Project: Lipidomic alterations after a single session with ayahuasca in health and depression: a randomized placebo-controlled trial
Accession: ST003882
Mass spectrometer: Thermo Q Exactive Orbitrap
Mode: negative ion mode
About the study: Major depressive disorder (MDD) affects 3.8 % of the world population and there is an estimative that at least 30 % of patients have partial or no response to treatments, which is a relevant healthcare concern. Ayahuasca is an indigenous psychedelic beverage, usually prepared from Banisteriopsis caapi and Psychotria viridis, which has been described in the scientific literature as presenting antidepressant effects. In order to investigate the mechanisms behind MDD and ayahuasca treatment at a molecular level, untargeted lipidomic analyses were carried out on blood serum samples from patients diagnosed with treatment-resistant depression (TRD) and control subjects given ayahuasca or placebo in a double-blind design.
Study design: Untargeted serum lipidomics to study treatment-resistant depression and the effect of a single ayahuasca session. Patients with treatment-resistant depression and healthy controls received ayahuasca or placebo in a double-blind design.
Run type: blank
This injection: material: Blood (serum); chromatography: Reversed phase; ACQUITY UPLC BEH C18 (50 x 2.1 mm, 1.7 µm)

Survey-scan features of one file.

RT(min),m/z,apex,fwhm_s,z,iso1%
10.75,204.0000,2.5e5,6,-,-
10.75,156.9984,2.2e5,8,-,-
10.77,537.3045,2.7e5,4,-,-
10.77,194.9888,2.4e5,6,-,-
10.77,186.1136,2.2e5,6,-,-
10.77,900.3220,2.1e5,5,-,-
10.78,900.5952,3.2e5,41,-,-
10.78,316.9247,2.7e5,5,-,-
10.78,135.0452,2.1e5,9,-,-
10.79,749.7030,2.8e5,5,-,-
10.79,440.9495,2.6e5,23,-,-
10.79,651.2468,2.5e5,28,-,-
10.79,301.0777,2.4e5,31,-,-
10.80,813.3362,2.4e5,15,-,-
10.81,416.9419,3.1e5,20,-,-
10.83,334.9387,2.5e5,9,-,-
10.83,173.0820,2.1e5,6,-,-
10.84,433.2079,2.3e5,21,-,-
10.84,203.0297,1.8e5,19,-,-
10.85,338.2398,3.4e5,11,-,-
10.85,869.6101,2.3e5,9,-,-
10.85,437.2764,2.3e5,11,-,-
10.85,381.2628,2.2e5,8,-,-
10.86,252.9788,2.8e5,25,-,-
10.86,371.2076,2.4e5,6,-,-
10.86,285.1346,2.2e5,6,-,-
10.86,257.2124,2.1e5,9,-,-
10.86,129.0194,2.0e5,9,-,-
10.86,473.2391,1.9e5,9,-,-
10.86,213.0156,1.9e5,9,-,-
10.86,361.2237,1.8e5,5,-,-
10.87,679.5515,3.2e5,6,-,-
10.87,457.9990,2.9e5,51,-,-
10.87,620.2986,2.8e5,9,-,-
10.87,216.9890,2.4e5,39,-,-
10.87,627.5211,2.3e5,4,-,-
10.87,317.0187,1.9e5,6,-,-
10.89,411.3482,2.6e5,11,-,-
10.89,549.3655,2.6e5,20,-,-
10.89,897.3485,2.5e5,5,-,-
10.89,377.9670,2.2e5,5,-,-
10.89,101.0608,2.0e5,14,-,-
10.90,605.4632,2.9e5,9,-,-
10.90,174.9925,2.2e5,7,-,-
10.90,760.4045,2.0e5,7,-,-
10.90,168.0198,1.5e5,6,-,-
10.91,478.9853,3.0e5,12,-,-
10.91,500.9169,2.8e5,9,-,-
10.91,199.0529,2.7e5,14,-,-
10.91,358.9620,2.5e5,14,-,-
10.91,216.0044,2.4e5,11,-,-
10.91,194.9886,2.2e5,9,-,-
10.91,172.1424,2.1e5,11,-,-
10.92,328.8848,2.8e5,21,-,-
10.92,661.5265,2.3e5,9,-,-
10.92,389.2905,1.8e5,14,-,-
10.93,483.0019,2.8e5,16,-,-
10.93,529.4631,2.7e5,6,-,-
10.93,257.0520,2.5e5,43,-,-
10.94,469.0294,3.3e5,63,-,-
10.94,508.5183,3.1e5,11,-,-
10.94,510.9184,2.8e5,5,-,-
10.94,461.2399,2.8e5,25,-,-
10.94,226.1451,2.0e5,6,-,-
10.94,745.7084,2.0e5,9,-,-
10.96,371.1709,2.6e5,12,-,-
10.96,621.0015,2.5e5,22,-,-
10.96,492.9626,2.4e5,10,-,-
10.96,290.8836,2.0e5,6,-,-
10.96,144.1110,2.0e5,6,-,-
10.96,234.1580,1.6e5,5,-,-
10.97,135.0452,2.1e5,5,-,-
10.97,141.0533,2.0e5,11,-,-
10.97,511.3304,2.0e5,4,-,-
10.98,655.5521,3.1e5,4,-,-
10.98,314.9806,3.0e5,5,-,-
10.98,327.1450,2.7e5,10,-,-
10.98,487.2906,2.6e5,33,-,-
10.98,385.1871,2.2e5,4,-,-
10.98,209.0672,2.2e5,6,-,-
10.98,315.1811,1.9e5,4,-,-
10.98,285.2710,1.8e5,4,-,-
10.98,199.1338,1.8e5,6,-,-
10.99,243.1602,2.9e5,8,-,-
10.99,925.8103,2.8e5,4,-,-
10.99,211.1340,2.8e5,11,-,-
10.99,215.1289,1.9e5,9,-,-
11.00,206.9945,2.1e5,9,-,-
11.00,412.9806,2.1e5,10,-,-
11.03,287.0448,2.7e5,14,-,-
11.03,303.1450,2.3e5,5,-,-
11.03,341.2333,2.0e5,6,-,-
11.03,845.7968,1.9e5,5,-,-
11.04,301.0776,2.0e5,4,-,-
11.04,188.0353,1.9e5,6,-,-
11.05,375.1664,2.8e5,24,-,-
11.05,399.2390,2.4e5,13,-,-
11.06,239.1286,3.4e5,22,-,-
11.06,543.2304,3.0e5,7,-,-
11.06,931.5144,2.7e5,8,-,-
11.06,837.5583,2.3e5,5,-,-
11.06,215.1653,2.2e5,4,-,-
11.06,429.2131,2.2e5,10,-,-
11.08,173.0819,2.4e5,4,-,-
11.09,224.0235,3.0e5,35,-,-
11.09,603.2519,2.8e5,9,-,-
11.09,301.0109,2.7e5,21,-,-
11.09,287.1141,2.6e5,9,-,-
11.09,889.5128,2.4e5,13,-,-
11.10,309.2052,2.4e5,14,-,-
11.10,401.1815,2.1e5,8,-,-
11.10,689.5582,2.0e5,9,-,-
11.11,915.5587,2.8e5,16,-,-
11.11,287.0447,2.7e5,4,-,-
11.11,173.0042,2.6e5,11,-,-
11.11,776.5758,2.4e5,4,-,-
11.11,319.1765,2.2e5,13,-,-
11.11,379.1977,2.0e5,6,-,-
11.12,877.5312,2.9e5,7,-,-
11.12,688.3657,2.6e5,7,-,-
11.12,447.2713,2.5e5,32,-,-
11.12,919.5682,2.0e5,6,-,-
11.13,853.5372,2.8e5,6,-,-
11.13,411.3481,2.7e5,6,-,-
11.13,199.0528,2.0e5,3,-,-
11.15,1063.5754,2.9e5,6,-,-
11.15,459.3278,2.8e5,4,-,-
11.15,283.1184,2.1e5,6,-,-
11.15,198.9755,1.8e5,9,-,-
11.16,183.1026,2.7e5,21,-,-
11.16,489.2707,2.3e5,7,-,-
11.16,206.1553,1.6e5,6,-,-
11.17,747.5823,3.4e5,17,-,-
11.17,875.5704,3.2e5,14,-,-
11.17,982.5626,3.1e5,11,-,-
11.17,485.3083,2.5e5,25,-,-
11.17,329.2336,1.8e5,4,-,-
11.18,1003.6071,3.4e5,16,-,-
11.18,150.0019,2.5e5,7,-,-
11.18,1064.5753,2.4e5,4,-,-
11.18,988.5695,1.9e5,6,-,-
11.20,285.2709,2.8e5,15,-,-
11.20,509.3552,2.8e5,9,-,-
11.20,878.5350,2.4e5,10,-,-
11.21,801.5524,3.0e5,12,-,-
11.21,1006.5823,2.3e5,8,-,-
11.21,473.2396,2.2e5,4,-,-
11.21,139.0764,1.8e5,7,-,-
11.21,102.8508,1.8e5,7,-,-
11.22,882.6247,2.9e5,11,-,-
11.22,748.5846,2.5e5,14,-,-
11.22,643.5550,2.2e5,16,-,-
11.22,127.0401,2.0e5,8,-,-
11.23,287.0448,2.6e5,14,-,-
11.23,284.0306,2.3e5,9,-,-
11.23,153.0922,2.3e5,7,-,-
11.24,874.5880,1.9e5,5,-,-
11.25,101.0608,2.4e5,14,-,-
11.25,399.2030,2.4e5,6,-,-
11.27,871.5922,3.1e5,8,-,-
11.27,872.5954,2.8e5,4,-,-
11.27,266.1514,2.4e5,9,-,-
11.27,1075.5925,2.3e5,11,-,-
11.27,375.2391,2.2e5,14,-,-
11.29,280.9791,3.3e5,36,-,-
11.29,905.5849,3.3e5,13,-,-
11.29,873.5878,3.2e5,10,-,-
11.29,1111.5693,2.5e5,9,1,95
11.29,227.0927,2.5e5,4,-,-
11.29,209.0672,2.5e5,14,-,-
11.29,835.6160,1.9e5,6,-,-
11.29,487.2554,1.5e5,7,-,-
11.30,479.4835,3.3e5,16,-,-
11.30,807.6214,3.0e5,17,-,-
11.30,464.0158,2.9e5,45,-,-
11.30,1076.5939,2.3e5,5,-,-
11.30,651.2462,2.3e5,17,-,-
11.30,102.8507,1.8e5,3,-,-
11.30,491.2500,1.8e5,9,-,-
11.30,215.0099,1.6e5,4,-,-
11.31,717.5905,3.3e5,15,-,-
11.31,800.5560,2.9e5,11,-,-
11.31,843.8537,2.8e5,9,1,70
11.31,531.3176,2.2e5,9,-,-
11.31,1051.6039,1.9e5,6,-,-
11.31,428.5814,1.7e5,5,-,-
11.33,362.9819,3.2e5,107,-,-
11.33,1113.5677,2.8e5,14,-,-
11.33,399.2387,2.1e5,7,-,-
11.33,669.2964,2.1e5,8,-,-
11.33,469.1578,1.7e5,9,-,-
11.34,297.1346,2.6e5,9,-,-
11.34,475.1750,2.6e5,27,-,-
11.34,412.9806,2.3e5,8,-,-
11.34,333.1921,2.3e5,7,-,-
11.34,487.2909,2.2e5,25,-,-
11.34,999.8637,2.1e5,4,-,-
11.34,433.2445,2.1e5,12,-,-
11.34,198.9756,2.1e5,4,-,-
11.34,953.6617,1.9e5,7,-,-
11.34,141.0617,1.8e5,13,-,-
11.35,660.5532,2.7e5,18,-,-
11.35,977.9230,1.9e5,15,-,-
11.36,202.0296,2.8e5,6,-,-
11.36,144.1110,2.3e5,17,-,-
11.36,347.2077,2.2e5,18,-,-
11.36,971.8331,2.0e5,5,-,-
11.38,662.6904,2.6e5,6,-,-
11.38,419.2402,2.5e5,6,-,-
11.39,108.9965,1.4e5,6,-,-
11.40,422.3022,2.7e5,20,-,-
11.40,519.1494,2.3e5,12,-,-
11.40,311.2228,2.2e5,6,-,-
11.40,282.2524,2.1e5,4,-,-
11.40,193.9620,2.0e5,6,-,-
11.40,214.1532,2.0e5,9,-,-
11.40,216.9176,1.9e5,16,-,-
11.40,687.3632,1.6e5,9,-,-
11.41,279.9181,2.9e5,6,-,-
11.41,369.1279,2.2e5,12,-,-
11.41,379.1978,2.2e5,6,-,-
11.41,222.9521,2.0e5,15,-,-
11.42,700.6179,2.2e5,16,-,-
11.42,533.2964,1.8e5,9,-,-
11.42,396.1467,1.8e5,8,-,-
11.42,199.0529,1.7e5,19,-,-
11.42,886.9036,1.7e5,9,-,-
11.43,301.0108,2.7e5,12,-,-
11.43,377.9668,2.6e5,6,-,-
11.43,211.0975,1.9e5,6,-,-
11.43,409.4049,1.8e5,9,-,-
11.43,225.9948,1.8e5,3,-,-
11.45,141.0113,3.4e5,82,-,-
11.45,669.2955,2.7e5,22,-,-
11.46,535.5459,2.6e5,13,-,-
11.46,224.0233,2.3e5,19,-,-
11.46,101.0609,2.1e5,10,-,-
11.46,365.2365,2.0e5,6,-,-
11.46,471.2600,1.9e5,5,-,-
11.46,206.1551,1.7e5,4,-,-
11.47,202.9969,2.7e5,25,-,-
11.47,670.5744,2.0e5,25,-,-
11.47,519.2411,1.9e5,7,-,-
11.47,353.3064,1.8e5,5,-,-
11.48,687.5720,1.8e5,7,-,-
11.50,350.9479,3.1e5,77,-,-
11.50,338.2396,2.8e5,87,-,-
11.50,353.3427,1.9e5,5,-,-
11.50,385.2235,1.7e5,7,-,-
11.50,332.9204,1.4e5,5,-,-
11.51,717.7489,3.3e5,8,-,-
11.51,549.5616,2.8e5,17,-,-
11.51,382.3411,1.8e5,6,-,-
11.52,847.6517,3.2e5,19,-,-
11.52,441.0181,2.3e5,8,-,-
11.52,247.1186,1.7e5,14,-,-
11.52,166.0874,1.6e5,6,-,-
11.53,170.9112,2.3e5,20,-,-
11.53,489.1910,2.1e5,10,-,-
11.53,352.2130,2.0e5,9,-,-
11.56,209.0672,2.6e5,27,-,-
11.56,110.9758,2.3e5,25,-,-
11.56,423.4208,2.2e5,5,-,-
11.56,355.0107,2.2e5,4,-,-
11.56,436.1827,1.8e5,14,-,-
11.57,225.9946,2.1e5,5,-,-
11.57,540.3466,1.7e5,4,-,-
11.57,140.9725,1.6e5,7,-,-
11.58,745.7812,2.9e5,6,-,-
11.58,198.9756,2.0e5,26,-,-
11.58,126.0925,2.0e5,7,-,-
11.58,365.2363,1.4e5,6,-,-
11.58,358.9460,1.4e5,4,-,-
11.59,418.2158,2.2e5,11,-,-
11.59,423.1795,2.1e5,25,-,-
11.59,351.2520,2.1e5,26,-,-
11.59,267.1239,2.1e5,18,-,-
11.59,485.3088,2.0e5,9,-,-
11.59,387.2753,1.8e5,11,-,-
11.59,406.2888,1.5e5,7,-,-
11.60,137.0608,2.0e5,22,-,-
11.60,495.4420,2.0e5,5,-,-
11.60,396.1464,1.9e5,9,-,-
11.61,394.1734,3.4e5,121,-,-
11.61,321.1114,2.4e5,10,-,-
11.61,397.3323,2.4e5,14,-,-
11.61,759.7961,2.3e5,5,1,75
11.61,203.0927,2.0e5,8,-,-
11.61,410.1632,1.9e5,22,-,-
11.61,353.3060,1.7e5,5,-,-
11.63,431.1919,2.5e5,14,-,-
11.63,577.5930,2.5e5,11,-,-
11.63,349.1422,2.2e5,8,-,-
11.63,337.2057,2.2e5,7,-,-
11.63,311.1500,2.0e5,14,-,-
11.63,337.1426,2.0e5,14,-,-
11.63,397.2241,1.8e5,4,-,-
11.63,291.1452,1.8e5,12,-,-
11.63,1163.8951,1.7e5,5,-,-
11.64,787.8268,2.2e5,4,-,-
11.64,523.2561,2.0e5,12,-,-
11.64,167.0714,1.9e5,9,-,-
11.64,591.6084,1.8e5,4,-,-
11.64,335.1269,1.8e5,11,-,-
11.64,397.1617,1.7e5,9,-,-
11.65,141.0226,3.2e5,24,-,-
11.65,457.9989,2.2e5,16,-,-
11.65,208.0156,2.1e5,16,-,-
11.65,447.2711,2.0e5,9,-,-
11.65,269.1031,1.9e5,4,-,-
11.65,244.9975,1.6e5,7,-,-
11.66,200.1738,2.9e5,78,-,-
11.66,341.1605,2.3e5,21,-,-
11.66,347.2076,2.3e5,57,-,-
11.68,687.5719,2.4e5,5,-,-
11.68,127.0401,2.4e5,22,-,-
11.68,283.2284,1.9e5,9,-,-
11.68,216.9890,1.6e5,19,-,-
11.69,399.2027,3.1e5,90,-,-
11.69,281.1746,2.7e5,20,-,-
11.69,643.5547,2.5e5,36,-,-
11.69,301.0109,2.3e5,9,-,-
11.69,343.1400,2.2e5,7,-,-
11.69,315.2542,2.0e5,13,-,-
11.69,150.0019,1.8e5,30,-,-
11.69,503.2499,1.6e5,4,-,-
11.70,517.3014,2.8e5,58,-,-
11.70,178.9783,1.7e5,12,-,-
11.70,361.1508,1.5e5,8,-,-
11.71,339.1581,2.3e5,9,-,-
11.71,387.2390,2.1e5,22,-,-
11.71,126.0925,1.9e5,4,-,-
11.72,311.2229,3.3e5,77,-,-
11.72,385.2234,2.5e5,60,-,-
11.72,383.3170,1.7e5,9,-,-
11.74,471.2597,2.3e5,14,-,-
11.74,536.2718,2.0e5,7,-,-
11.74,475.2909,1.9e5,17,-,-
11.74,689.5571,1.6e5,3,-,-
11.74,221.1548,1.6e5,7,-,-
11.75,153.0921,2.7e5,98,-,-
11.75,355.1765,2.3e5,6,-,-
11.75,397.2237,1.9e5,9,-,-
11.76,459.3275,3.1e5,94,-,-
11.76,135.0452,2.8e5,65,-,-
11.76,327.2178,2.7e5,80,-,-
11.76,443.2285,2.6e5,53,-,-
11.76,531.3173,2.5e5,29,-,-
11.76,616.3257,2.0e5,6,-,-
11.76,313.2023,1.8e5,14,-,-
11.76,421.2445,1.6e5,7,-,-
11.77,241.1809,3.4e5,67,-,-
11.77,457.2452,3.3e5,107,-,-
11.77,447.2238,3.0e5,45,-,-
11.77,379.1977,2.9e5,74,-,-
11.77,461.2761,2.7e5,24,-,-
11.77,141.0921,2.0e5,8,-,-
11.77,313.2750,2.0e5,12,-,-
11.77,297.2074,1.9e5,6,-,-
11.77,371.2438,1.9e5,6,-,-
11.77,419.1925,1.9e5,4,-,-
11.77,627.0187,1.4e5,5,-,-
11.78,417.2496,3.5e5,88,-,-
11.78,507.4781,3.3e5,120,-,-
11.78,509.3539,3.1e5,47,-,-
11.78,452.2141,2.5e5,10,-,-
11.78,213.0769,2.4e5,13,-,-
11.78,197.1185,2.2e5,5,-,-
11.80,684.5975,3.2e5,142,-,-
11.81,494.2244,2.4e5,30,-,-
11.81,243.1966,2.3e5,18,-,-
11.81,491.2857,1.8e5,6,-,-
11.81,439.3792,1.7e5,9,-,-
11.82,255.0876,2.4e5,5,-,-
11.82,169.0507,2.3e5,8,-,-
11.82,357.1559,2.2e5,19,-,-
11.82,371.2803,2.1e5,17,-,-
11.82,126.9051,1.9e5,12,-,-
11.83,206.9946,3.3e5,87,-,-
11.83,491.2489,2.6e5,7,-,-
11.83,343.1399,2.4e5,21,-,-
11.83,382.3408,2.4e5,14,-,-
11.83,447.2711,2.1e5,15,-,-
11.83,424.3883,2.0e5,6,-,-
11.83,170.9112,2.0e5,12,-,-
11.83,591.5720,1.7e5,4,-,-
11.83,533.2960,1.7e5,3,-,-
11.84,450.1981,2.7e5,71,-,-
11.86,373.2232,3.4e5,71,-,-
11.86,367.2853,3.3e5,65,-,-
11.86,487.2911,3.3e5,15,-,-
11.86,405.2132,3.3e5,92,-,-
11.86,214.1532,2.7e5,73,-,-
11.86,194.9887,2.3e5,33,-,-
11.86,517.2651,2.2e5,13,-,-
11.86,383.3167,2.2e5,24,-,-
11.86,267.2332,2.0e5,15,-,-
11.86,385.2962,1.6e5,7,-,-
11.87,329.2335,3.2e5,95,-,-
11.87,283.2282,2.5e5,49,-,-
